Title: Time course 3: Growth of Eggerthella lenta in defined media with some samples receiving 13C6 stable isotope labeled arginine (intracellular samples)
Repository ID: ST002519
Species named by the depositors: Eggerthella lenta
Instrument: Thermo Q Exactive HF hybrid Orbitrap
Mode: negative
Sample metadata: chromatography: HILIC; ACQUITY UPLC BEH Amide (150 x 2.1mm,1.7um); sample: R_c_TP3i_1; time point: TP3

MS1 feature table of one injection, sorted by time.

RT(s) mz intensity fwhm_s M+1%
224 244.8892 1.2e4 8 -
224 204.9201 1.1e4 8 -
224 498.7847 1.1e4 5 -
224 115.0037 1.1e4 27 -
224 117.0418 8.5e4 6 -
224 379.8651 2.3e4 10 -
224 281.8551 2.0e4 9 -
224 242.8922 1.8e4 7 -
224 231.9943 1.5e4 6 -
224 220.9400 1.5e4 10 -
224 352.8459 1.2e4 6 -
225 117.0142 4.5e4 6 -
225 268.9034 1.9e4 6 -
225 325.9350 1.4e4 8 -
226 99.0089 1.6e5 9 -
226 206.9154 1.5e5 9 -
226 257.9476 7.7e4 9 14
226 161.0264 5.4e4 24 -
226 208.9122 5.3e4 8 -
226 296.9301 4.3e4 9 -
226 284.9318 4.0e4 9 -
226 282.8413 3.6e4 44 -
226 199.9420 3.4e4 10 -
226 235.9194 3.1e4 8 -
226 172.9542 2.9e4 10 -
226 310.9474 2.4e4 7 -
226 231.0124 2.4e4 7 -
226 301.8956 2.2e4 9 -
226 212.0195 2.1e4 47 -
226 256.8222 2.1e4 17 -
226 311.9247 2.0e4 10 -
226 160.0300 1.7e4 22 -
226 245.9476 1.4e4 12 -
226 287.9577 1.3e4 7 -
226 215.9474 1.3e4 8 -
226 271.9085 1.3e4 7 -
226 309.0466 1.2e4 40 -
226 388.8907 1.2e4 7 -
227 73.0295 1.7e5 9 -
227 233.9355 1.3e5 9 5
227 201.9971 1.1e5 9 -
227 130.0510 8.6e4 12 -
227 241.8846 6.5e4 9 -
227 288.9657 5.9e4 7 -
227 277.8610 5.2e4 8 -
227 257.0281 4.8e4 7 -
227 90.9875 4.7e4 4 -
227 269.9114 3.8e4 9 -
227 243.8814 3.7e4 9 -
227 112.9644 3.2e4 21 -
227 261.9419 2.5e4 8 -
227 299.8664 1.8e4 32 -
227 231.8652 1.7e4 19 -
227 237.9304 1.6e4 17 -
227 301.9220 1.6e4 7 -
227 214.8240 1.5e4 42 -
227 364.8745 1.3e4 18 -
227 237.9159 1.3e4 5 -
227 300.9260 1.3e4 7 -
227 143.0350 1.2e5 14 -
227 185.0069 4.8e4 9 -
227 249.9223 2.3e4 32 -
227 112.9810 1.6e4 12 -
227 356.1719 1.3e4 26 -
227 127.0149 1.2e4 18 -
227 161.9137 1.2e4 73 -
228 260.9705 2.4e4 10 -
228 258.8192 1.8e4 18 -
228 146.9415 1.2e4 5 -
229 117.0433 7.6e4 8 -
229 116.9969 7.5e4 3 -
229 61.9797 3.3e4 5 -
229 99.0452 2.7e4 14 -
230 199.8051 3.0e4 41 -
231 122.0248 2.5e4 13 -
231 167.8368 1.2e4 38 -
231 229.0331 1.2e4 11 -
232 91.0200 5.1e4 6 -
232 165.0226 4.2e4 49 -
232 212.1331 2.1e4 23 -
233 190.9496 2.2e4 17 -
233 223.9085 1.1e4 22 -
234 243.9683 2.4e4 16 -
234 187.0420 1.7e4 11 -
236 144.9593 3.0e4 16 -
236 241.9154 2.3e4 48 -
236 113.0088 2.1e4 4 -
236 125.8731 2.1e4 41 -
236 121.9440 1.2e4 17 -
237 188.9493 1.4e5 30 -
237 85.9997 1.1e5 206 -
237 294.1796 1.5e4 44 -
237 231.8653 1.5e4 32 -
237 270.9356 1.5e4 34 -
237 357.8807 1.2e4 58 -
237 201.0383 1.2e4 19 -
237 115.0208 1.2e5 28 -
237 185.0126 4.7e4 11 -
237 174.0020 4.0e4 27 -
237 114.0245 3.6e4 17 -
237 221.8425 2.9e4 82 -
237 119.9470 2.5e4 70 -
237 215.8864 2.3e4 18 -
237 185.9476 1.6e4 17 -
237 118.9267 1.3e4 11 -
238 205.9395 3.1e4 30 -
238 205.8399 2.5e4 28 -
238 273.9007 1.5e4 21 -
238 246.8644 1.4e4 55 -
238 212.0634 1.3e4 40 -
239 157.0119 4.7e4 26 -
239 89.0395 3.8e4 8 -
239 112.9809 1.9e4 7 -
239 91.0004 1.8e4 10 -
239 91.0287 1.8e4 28 -
239 194.8557 1.3e4 54 -
239 283.9295 1.3e4 23 -
239 146.9701 1.2e4 13 -
240 215.8686 3.0e4 89 -
240 256.9370 2.0e4 23 -
240 213.8895 3.1e4 23 -
240 221.9029 2.8e4 89 -
240 268.9352 2.5e4 50 -
240 172.9470 1.8e4 23 -
240 142.9290 1.5e4 71 -
240 232.9754 1.5e4 18 -
240 339.2003 1.5e4 11 -
240 117.9191 1.4e4 72 -
241 315.8335 5.2e4 64 -
241 178.9204 4.6e4 27 -
241 89.0088 3.8e4 20 -
241 267.8482 3.3e4 62 -
241 335.8358 1.2e4 11 -
241 218.0131 1.2e4 12 -
241 169.9525 1.2e4 20 -
241 214.0812 1.1e4 32 -
242 197.9632 5.0e4 29 -
242 325.1845 4.1e4 16 -
242 229.9524 3.9e4 22 -
242 112.9647 3.9e4 4 -
242 145.0507 2.5e4 93 -
242 201.9576 1.9e4 20 -
242 334.8801 1.5e4 14 -
242 146.9830 1.5e4 9 -
242 214.8966 1.4e4 14 -
242 89.0276 1.4e4 6 -
242 207.9399 1.3e4 39 -
242 140.0353 1.3e4 15 -
243 299.9193 1.2e5 26 13
243 113.9889 6.4e4 29 -
243 219.8455 4.2e4 70 -
243 113.0086 4.2e4 4 -
243 261.8926 3.4e4 54 -
243 89.0406 3.3e4 4 -
243 311.1689 2.7e4 10 -
243 191.9285 2.2e4 38 -
243 302.9423 1.5e4 20 -
243 225.9642 1.5e4 11 -
243 114.9899 1.4e4 32 -
243 302.8989 1.2e4 16 -
243 102.9569 1.2e4 29 -
243 112.9809 1.7e4 8 -
243 233.9469 1.5e4 21 -
243 333.8389 1.4e4 8 -
244 61.9977 2.2e4 6 -
244 212.1345 1.4e4 5 -
244 251.9451 1.3e4 35 -
246 112.9875 6.3e4 3 -
246 112.9632 5.1e4 13 -
246 89.0265 2.6e4 14 -
246 91.0084 1.8e4 9 -
246 326.9037 1.2e4 16 -
246 66.0098 2.1e4 114 -
248 91.0193 5.1e4 11 -
248 113.0072 4.2e4 10 -
248 291.2002 2.3e4 13 -
248 112.9901 2.1e4 18 -
248 231.9952 1.5e4 25 -
248 127.8703 1.4e4 30 -
248 159.0664 1.2e4 14 -
249 134.0142 1.7e4 11 -
250 186.1137 1.3e4 20 -
250 303.7667 1.2e4 7 -
251 100.9610 2.4e4 19 -
251 299.7720 2.1e4 8 -
251 238.8584 1.9e4 46 -
251 102.0561 1.6e4 5 -
251 112.9811 1.5e4 25 -
252 113.0084 3.5e4 8 -
252 301.7694 2.8e4 9 -
252 277.1844 2.7e4 11 -
252 89.0404 2.6e4 7 -
252 165.0192 1.7e4 21 -
252 392.1867 1.5e4 18 -
252 329.1908 1.4e5 22 21
252 78.9189 5.7e4 8 -
252 194.0824 1.9e4 156 -
253 231.8105 1.7e5 8 -
253 258.8296 9.6e4 8 -
253 176.8174 9.3e4 9 -
